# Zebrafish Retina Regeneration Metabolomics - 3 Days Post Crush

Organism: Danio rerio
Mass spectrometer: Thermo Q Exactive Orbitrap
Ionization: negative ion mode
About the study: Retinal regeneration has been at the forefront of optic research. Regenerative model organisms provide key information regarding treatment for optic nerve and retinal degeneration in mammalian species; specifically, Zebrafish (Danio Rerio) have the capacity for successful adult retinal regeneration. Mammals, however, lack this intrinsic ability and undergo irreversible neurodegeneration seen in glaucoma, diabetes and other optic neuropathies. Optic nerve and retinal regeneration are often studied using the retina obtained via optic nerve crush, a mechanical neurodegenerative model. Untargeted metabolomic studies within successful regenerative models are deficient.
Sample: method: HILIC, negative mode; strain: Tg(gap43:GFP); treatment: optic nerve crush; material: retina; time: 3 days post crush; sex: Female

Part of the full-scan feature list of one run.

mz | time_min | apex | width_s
312.899 | 5.23 | 1.3e5 | 32
256.961 | 5.23 | 1.2e5 | 36
330.948 | 5.23 | 6.7e4 | 32
448.826 | 5.23 | 3.7e4 | 44
238.994 | 5.23 | 1.9e4 | 7
99.925 | 5.24 | 1.8e5 | 5
315.928 | 5.24 | 1.1e5 | 30
391.909 | 5.24 | 1.1e5 | 32
392.906 | 5.24 | 8.9e4 | 34
220.996 | 5.24 | 7.8e4 | 51
293.892 | 5.24 | 7.4e4 | 34
268.902 | 5.24 | 6.6e4 | 37
408.871 | 5.24 | 5.3e4 | 28
412.897 | 5.24 | 4.6e4 | 38
447.887 | 5.24 | 3.6e4 | 37
197.994 | 5.24 | 2.6e4 | 20
179.071 | 5.24 | 2.6e4 | 39
370.869 | 5.26 | 2.3e5 | 30
212.928 | 5.26 | 5.9e4 | 4
112.003 | 5.26 | 5.9e4 | 69
366.887 | 5.26 | 5.8e4 | 34
127.049 | 5.26 | 5.5e4 | 65
293.946 | 5.26 | 5.2e4 | 38
430.870 | 5.26 | 4.4e4 | 32
135.103 | 5.26 | 4.3e4 | 53
199.097 | 5.26 | 3.9e4 | 109
172.961 | 5.26 | 3.8e4 | 15
136.936 | 5.26 | 3.3e4 | 39
316.925 | 5.26 | 3.1e4 | 9
111.044 | 5.26 | 2.9e4 | 6
74.024 | 5.26 | 2.4e4 | 7
448.847 | 5.26 | 2.4e4 | 6
196.994 | 5.28 | 2.3e5 | 40
201.025 | 5.28 | 1.7e5 | 52
273.892 | 5.28 | 8.3e4 | 43
125.024 | 5.28 | 4.7e4 | 54
146.053 | 5.28 | 4.4e4 | 43
88.003 | 5.28 | 3.4e4 | 28
375.895 | 5.28 | 3.2e4 | 24
365.889 | 5.28 | 2.9e4 | 28
255.881 | 5.28 | 2.8e4 | 19
227.165 | 5.28 | 2.3e4 | 12
116.042 | 5.30 | 8.8e4 | 68
294.889 | 5.30 | 4.6e4 | 32
449.899 | 5.30 | 3.9e4 | 15
294.943 | 5.30 | 3.7e4 | 34
172.953 | 5.30 | 3.7e4 | 18
201.113 | 5.30 | 2.6e4 | 29
124.039 | 5.30 | 2.4e4 | 13
242.873 | 5.31 | 1.9e5 | 13
239.872 | 5.31 | 1.7e5 | 14
236.871 | 5.31 | 1.7e5 | 14
392.966 | 5.31 | 1.2e5 | 45
370.903 | 5.31 | 1.1e5 | 25
393.964 | 5.31 | 1.0e5 | 47
162.893 | 5.31 | 9.4e4 | 16
316.848 | 5.31 | 6.8e4 | 9
159.893 | 5.31 | 5.8e4 | 12
340.797 | 5.31 | 5.2e4 | 10
315.849 | 5.31 | 4.7e4 | 16
198.905 | 5.31 | 3.8e4 | 13
446.906 | 5.31 | 3.4e4 | 9
337.797 | 5.31 | 3.4e4 | 5
529.907 | 5.31 | 2.7e4 | 10
332.954 | 5.31 | 2.7e4 | 8
130.058 | 5.33 | 5.5e4 | 74
219.007 | 5.33 | 4.3e4 | 51
116.914 | 5.33 | 4.2e4 | 25
429.839 | 5.33 | 3.9e4 | 35
103.956 | 5.33 | 3.8e4 | 81
161.893 | 5.33 | 3.6e4 | 19
511.934 | 5.33 | 3.6e4 | 19
116.941 | 5.33 | 3.5e4 | 16
157.976 | 5.33 | 3.0e4 | 8
247.171 | 5.33 | 2.5e4 | 10
99.925 | 5.35 | 2.2e5 | 12
135.075 | 5.35 | 1.9e5 | 48
165.996 | 5.35 | 1.8e5 | 77
156.894 | 5.35 | 6.9e4 | 15
164.895 | 5.35 | 4.8e4 | 13
191.984 | 5.35 | 4.2e4 | 17
295.921 | 5.35 | 4.1e4 | 29
115.020 | 5.35 | 3.8e4 | 71
334.798 | 5.35 | 3.3e4 | 6
373.898 | 5.35 | 3.0e4 | 28
529.890 | 5.35 | 2.6e4 | 13
189.077 | 5.35 | 2.4e4 | 7
196.902 | 5.37 | 2.2e5 | 50
156.997 | 5.37 | 1.9e5 | 27
274.880 | 5.37 | 1.7e5 | 43
133.013 | 5.37 | 1.5e5 | 27
270.889 | 5.37 | 1.4e5 | 45
174.962 | 5.37 | 9.3e4 | 37
160.892 | 5.37 | 7.7e4 | 14
446.849 | 5.37 | 6.0e4 | 35
312.850 | 5.37 | 5.1e4 | 15
212.928 | 5.37 | 4.9e4 | 4
176.895 | 5.37 | 3.9e4 | 49
332.851 | 5.37 | 3.3e4 | 9
193.911 | 5.37 | 3.2e4 | 24
355.979 | 5.37 | 2.8e4 | 12
318.849 | 5.38 | 8.6e4 | 13
371.901 | 5.38 | 7.2e4 | 26
204.904 | 5.38 | 5.1e4 | 15
474.969 | 5.38 | 4.9e4 | 15
214.968 | 5.38 | 4.7e4 | 30
116.021 | 5.38 | 4.1e4 | 92
119.932 | 5.38 | 3.8e4 | 58
456.996 | 5.38 | 3.5e4 | 9
102.027 | 5.38 | 3.5e4 | 52
314.848 | 5.38 | 3.4e4 | 14
303.962 | 5.38 | 3.1e4 | 27
317.849 | 5.38 | 3.0e4 | 6
320.851 | 5.38 | 2.8e4 | 8
234.983 | 5.38 | 2.1e4 | 22
218.006 | 5.40 | 2.1e5 | 53
126.030 | 5.40 | 2.0e5 | 55
123.008 | 5.40 | 2.0e5 | 55
130.050 | 5.40 | 8.6e4 | 36
96.975 | 5.40 | 5.9e4 | 36
111.044 | 5.40 | 2.8e4 | 4
137.024 | 5.42 | 2.5e5 | 60
90.027 | 5.42 | 2.3e5 | 34
262.990 | 5.42 | 9.7e4 | 30
162.019 | 5.42 | 9.6e4 | 51
352.930 | 5.42 | 6.9e4 | 31
452.906 | 5.42 | 5.2e4 | 22
372.898 | 5.42 | 5.1e4 | 22
453.904 | 5.42 | 4.6e4 | 19
136.040 | 5.42 | 4.4e4 | 94
393.906 | 5.42 | 4.1e4 | 35
179.035 | 5.42 | 3.1e4 | 40
316.925 | 5.42 | 3.0e4 | 13
126.055 | 5.42 | 3.0e4 | 8
168.030 | 5.42 | 2.8e4 | 42
179.071 | 5.42 | 2.8e4 | 15
374.950 | 5.42 | 2.5e4 | 13
127.014 | 5.44 | 2.4e5 | 53
278.001 | 5.44 | 6.6e4 | 38
122.024 | 5.44 | 6.1e4 | 54
144.066 | 5.44 | 5.5e4 | 39
134.091 | 5.44 | 4.8e4 | 28
238.994 | 5.44 | 4.4e4 | 15
434.933 | 5.44 | 4.4e4 | 17
255.961 | 5.44 | 4.2e4 | 102
92.974 | 5.44 | 4.1e4 | 37
202.903 | 5.44 | 3.4e4 | 13
283.029 | 5.44 | 3.3e4 | 10
92.033 | 5.44 | 2.5e4 | 5
101.980 | 5.45 | 2.3e5 | 4
149.944 | 5.45 | 5.4e4 | 87
117.931 | 5.45 | 5.0e4 | 4
143.034 | 5.45 | 4.3e4 | 76
163.039 | 5.45 | 4.0e4 | 120
256.958 | 5.45 | 3.5e4 | 27
203.019 | 5.45 | 3.2e4 | 8
139.014 | 5.45 | 3.2e4 | 31
535.907 | 5.45 | 3.0e4 | 5
178.972 | 5.45 | 3.0e4 | 5
398.983 | 5.47 | 2.0e5 | 12
400.978 | 5.47 | 7.2e4 | 13
114.935 | 5.47 | 5.6e4 | 53
314.983 | 5.47 | 4.8e4 | 117
213.150 | 5.47 | 4.5e4 | 222
181.050 | 5.47 | 2.7e4 | 10
381.010 | 5.49 | 1.9e5 | 13
399.981 | 5.49 | 1.7e5 | 14
481.984 | 5.49 | 1.2e5 | 17
165.019 | 5.49 | 1.1e5 | 32
112.998 | 5.49 | 7.2e4 | 54
276.943 | 5.49 | 5.0e4 | 36
263.013 | 5.49 | 3.7e4 | 10
187.134 | 5.49 | 3.3e4 | 34
237.953 | 5.51 | 2.6e5 | 10
171.027 | 5.51 | 2.4e5 | 21
336.965 | 5.51 | 2.0e5 | 30
314.931 | 5.51 | 2.0e5 | 8
170.007 | 5.51 | 1.7e5 | 7
463.013 | 5.51 | 1.2e5 | 18
234.959 | 5.51 | 9.1e4 | 16
201.957 | 5.51 | 6.4e4 | 17
118.917 | 5.51 | 5.4e4 | 46
562.989 | 5.51 | 4.9e4 | 13
128.017 | 5.51 | 4.8e4 | 55
300.010 | 5.51 | 4.5e4 | 24
563.987 | 5.51 | 3.9e4 | 13
163.003 | 5.51 | 3.3e4 | 34
74.024 | 5.51 | 2.2e4 | 15
132.923 | 5.52 | 2.6e5 | 9
187.097 | 5.52 | 2.4e5 | 5
208.985 | 5.52 | 2.4e5 | 6
99.925 | 5.52 | 2.3e5 | 5
174.934 | 5.52 | 2.2e5 | 8
206.010 | 5.52 | 2.0e5 | 5
172.981 | 5.52 | 1.9e5 | 6
116.034 | 5.52 | 1.9e5 | 5
198.931 | 5.52 | 1.4e5 | 10
128.034 | 5.52 | 1.4e5 | 10
171.066 | 5.52 | 1.3e5 | 7
480.986 | 5.52 | 1.2e5 | 8
221.053 | 5.52 | 9.7e4 | 5
88.003 | 5.52 | 9.0e4 | 6
185.076 | 5.52 | 6.5e4 | 5
248.072 | 5.52 | 5.9e4 | 3
192.955 | 5.52 | 5.9e4 | 48
202.906 | 5.52 | 5.1e4 | 7
545.016 | 5.52 | 4.8e4 | 15
252.011 | 5.52 | 4.6e4 | 5
280.935 | 5.52 | 4.1e4 | 9
403.001 | 5.52 | 3.6e4 | 9
334.014 | 5.52 | 3.5e4 | 4
162.086 | 5.52 | 3.3e4 | 63
175.934 | 5.52 | 3.0e4 | 4
102.019 | 5.52 | 3.0e4 | 14
138.027 | 5.52 | 2.9e4 | 25
173.081 | 5.54 | 1.8e5 | 4
147.962 | 5.54 | 6.3e4 | 12
474.855 | 5.54 | 3.8e4 | 23
218.942 | 5.54 | 3.6e4 | 7
116.920 | 5.54 | 2.9e4 | 7
250.854 | 5.54 | 2.7e4 | 8
105.037 | 5.54 | 2.6e4 | 15
124.003 | 5.56 | 5.5e4 | 310
88.039 | 5.56 | 5.2e4 | 97
159.986 | 5.56 | 3.9e4 | 15
500.917 | 5.58 | 1.1e5 | 16
148.969 | 5.58 | 9.3e4 | 20
165.894 | 5.58 | 5.2e4 | 5
320.998 | 5.58 | 4.9e4 | 15
362.982 | 5.58 | 2.7e4 | 12
142.040 | 5.58 | 2.7e4 | 31
169.011 | 5.58 | 2.6e4 | 13
500.971 | 5.59 | 6.4e4 | 15
166.012 | 5.59 | 5.8e4 | 15
143.007 | 5.59 | 4.6e4 | 4
155.032 | 5.59 | 4.5e4 | 19
119.036 | 5.59 | 3.1e4 | 8
141.034 | 5.61 | 1.0e5 | 9
141.022 | 5.61 | 8.8e4 | 14
522.953 | 5.61 | 8.7e4 | 10
582.975 | 5.61 | 4.1e4 | 8
136.862 | 5.61 | 3.7e4 | 7
194.988 | 5.61 | 2.7e4 | 8
138.030 | 5.61 | 2.5e4 | 24
97.026 | 5.61 | 2.5e4 | 10
203.032 | 5.61 | 2.4e4 | 6
114.055 | 5.61 | 2.3e4 | 10
129.975 | 5.63 | 1.9e5 | 4
105.018 | 5.63 | 1.9e5 | 355
82.002 | 5.63 | 1.1e5 | 12
715.041 | 5.63 | 1.0e5 | 4
582.920 | 5.63 | 6.7e4 | 14
125.042 | 5.63 | 5.3e4 | 9
181.071 | 5.63 | 5.0e4 | 12
193.098 | 5.63 | 4.6e4 | 48
156.912 | 5.63 | 4.5e4 | 5
136.015 | 5.63 | 3.6e4 | 19
127.003 | 5.63 | 3.3e4 | 17
119.975 | 5.63 | 2.9e4 | 7
183.063 | 5.63 | 2.8e4 | 5
139.051 | 5.63 | 2.5e4 | 10
126.019 | 5.63 | 2.4e4 | 8
633.037 | 5.65 | 1.8e5 | 6
127.996 | 5.65 | 1.6e5 | 13
455.015 | 5.65 | 1.6e5 | 7
619.021 | 5.65 | 7.5e4 | 4
537.018 | 5.65 | 7.5e4 | 7
240.942 | 5.65 | 5.9e4 | 10
157.011 | 5.65 | 5.7e4 | 16
604.957 | 5.65 | 5.6e4 | 10
125.035 | 5.65 | 3.9e4 | 79
664.924 | 5.65 | 3.5e4 | 7
627.020 | 5.65 | 3.5e4 | 8
280.979 | 5.65 | 3.4e4 | 13
147.092 | 5.65 | 2.8e4 | 16
124.039 | 5.65 | 2.8e4 | 16
175.124 | 5.65 | 2.8e4 | 28
664.978 | 5.65 | 2.5e4 | 5
162.067 | 5.65 | 2.1e4 | 5
358.947 | 5.66 | 1.5e5 | 19
225.995 | 5.66 | 3.6e4 | 13
560.938 | 5.66 | 3.1e4 | 15
159.066 | 5.68 | 1.7e5 | 4
418.968 | 5.68 | 1.4e5 | 21
478.935 | 5.68 | 1.2e5 | 24
418.914 | 5.68 | 1.2e5 | 25
440.950 | 5.68 | 1.2e5 | 15
578.894 | 5.68 | 3.7e4 | 18
133.040 | 5.68 | 2.9e4 | 19
638.862 | 5.68 | 2.3e4 | 7
496.891 | 5.70 | 7.6e4 | 13
213.015 | 5.70 | 5.3e4 | 106
171.986 | 5.70 | 3.9e4 | 17
240.946 | 5.70 | 3.3e4 | 16
181.050 | 5.70 | 2.0e4 | 6
121.943 | 5.72 | 1.9e5 | 10
168.986 | 5.72 | 1.2e5 | 10
157.970 | 5.72 | 9.7e4 | 7
239.040 | 5.72 | 6.9e4 | 18
146.982 | 5.72 | 6.1e4 | 14
556.858 | 5.72 | 5.7e4 | 23
163.896 | 5.72 | 5.0e4 | 29
124.996 | 5.72 | 4.5e4 | 22
74.961 | 5.72 | 4.2e4 | 6
203.020 | 5.72 | 3.6e4 | 26
616.825 | 5.72 | 3.4e4 | 10
201.113 | 5.72 | 2.1e4 | 8
124.001 | 5.73 | 7.5e4 | 10
196.025 | 5.73 | 5.3e4 | 30
435.948 | 5.73 | 5.1e4 | 59
139.039 | 5.73 | 3.0e4 | 35
202.906 | 5.73 | 3.0e4 | 15
186.158 | 5.73 | 2.7e4 | 21
220.007 | 5.73 | 2.4e4 | 6
201.906 | 5.75 | 2.6e5 | 18
396.932 | 5.75 | 1.9e5 | 37
237.953 | 5.75 | 1.9e5 | 19
234.959 | 5.75 | 6.0e4 | 21
136.862 | 5.75 | 3.9e4 | 13
94.924 | 5.75 | 3.3e4 | 15
139.998 | 5.75 | 3.1e4 | 8
176.044 | 5.75 | 2.8e4 | 14
69.008 | 5.75 | 2.3e4 | 6
212.021 | 5.77 | 4.6e4 | 18
414.888 | 5.79 | 1.3e5 | 48
336.910 | 5.79 | 7.4e4 | 22
92.927 | 5.79 | 4.3e4 | 17
288.034 | 5.80 | 3.0e4 | 19
132.056 | 5.80 | 3.0e4 | 21
172.953 | 5.80 | 2.4e4 | 8
211.931 | 5.82 | 4.6e4 | 9
254.907 | 5.82 | 2.9e4 | 19
238.957 | 5.82 | 2.2e4 | 6
416.885 | 5.82 | 2.0e4 | 8
290.985 | 5.84 | 2.0e5 | 3
139.001 | 5.84 | 1.7e5 | 4
206.942 | 5.84 | 6.1e4 | 113
132.953 | 5.84 | 4.1e4 | 12
534.876 | 5.84 | 2.8e4 | 16
105.045 | 5.84 | 2.2e4 | 9
534.822 | 5.86 | 4.6e4 | 83
453.904 | 5.86 | 3.5e4 | 32
474.855 | 5.87 | 9.4e4 | 65
374.950 | 5.87 | 6.0e4 | 21
397.931 | 5.87 | 3.2e4 | 22
167.033 | 5.89 | 1.5e5 | 4
174.088 | 5.89 | 4.0e4 | 19
172.961 | 5.89 | 3.9e4 | 13
203.092 | 5.89 | 3.3e4 | 13
394.905 | 5.89 | 2.4e4 | 13
474.909 | 5.91 | 5.8e4 | 50
237.956 | 5.91 | 2.7e4 | 6
102.055 | 5.93 | 1.3e5 | 248
209.043 | 5.93 | 7.4e4 | 6
332.885 | 5.93 | 7.3e4 | 112
300.913 | 5.93 | 3.1e4 | 16
237.972 | 5.94 | 2.9e4 | 14
183.102 | 5.94 | 2.7e4 | 30
352.930 | 5.96 | 4.0e4 | 49
133.076 | 5.96 | 3.2e4 | 30
132.029 | 5.96 | 2.9e4 | 7
573.806 | 5.98 | 2.5e4 | 4
165.019 | 6.00 | 1.6e5 | 5
99.925 | 6.01 | 1.3e5 | 34
211.931 | 6.01 | 7.6e4 | 16
80.916 | 6.01 | 3.7e4 | 116
172.961 | 6.01 | 3.6e4 | 13
116.079 | 6.01 | 3.3e4 | 27
162.893 | 6.01 | 2.5e4 | 8
496.180 | 6.03 | 2.3e5 | 5
441.035 | 6.03 | 2.2e5 | 5
423.113 | 6.03 | 1.8e5 | 5
479.054 | 6.03 | 1.2e5 | 4
457.051 | 6.03 | 9.4e4 | 4
565.137 | 6.03 | 6.6e4 | 4
421.036 | 6.03 | 5.6e4 | 5
423.034 | 6.03 | 5.6e4 | 5
183.934 | 6.03 | 3.3e4 | 64
163.024 | 6.03 | 3.2e4 | 10
387.115 | 6.05 | 2.1e5 | 5
431.142 | 6.05 | 6.1e4 | 5
136.862 | 6.05 | 3.6e4 | 14
179.997 | 6.06 | 2.6e4 | 12
134.864 | 6.08 | 1.0e5 | 308
191.092 | 6.08 | 3.1e4 | 40
232.931 | 6.08 | 2.8e4 | 15
410.828 | 6.08 | 2.6e4 | 13
196.073 | 6.10 | 2.0e5 | 7
242.873 | 6.10 | 2.7e4 | 27
130.061 | 6.12 | 7.9e4 | 4
175.061 | 6.12 | 5.9e4 | 4
132.953 | 6.12 | 5.1e4 | 5
430.870 | 6.12 | 3.2e4 | 17
314.874 | 6.12 | 3.1e4 | 7
478.935 | 6.12 | 3.0e4 | 12
300.913 | 6.12 | 2.8e4 | 8
130.095 | 6.12 | 2.6e4 | 7
172.961 | 6.13 | 4.3e4 | 16
126.904 | 6.13 | 4.0e4 | 114
161.108 | 6.13 | 2.8e4 | 5
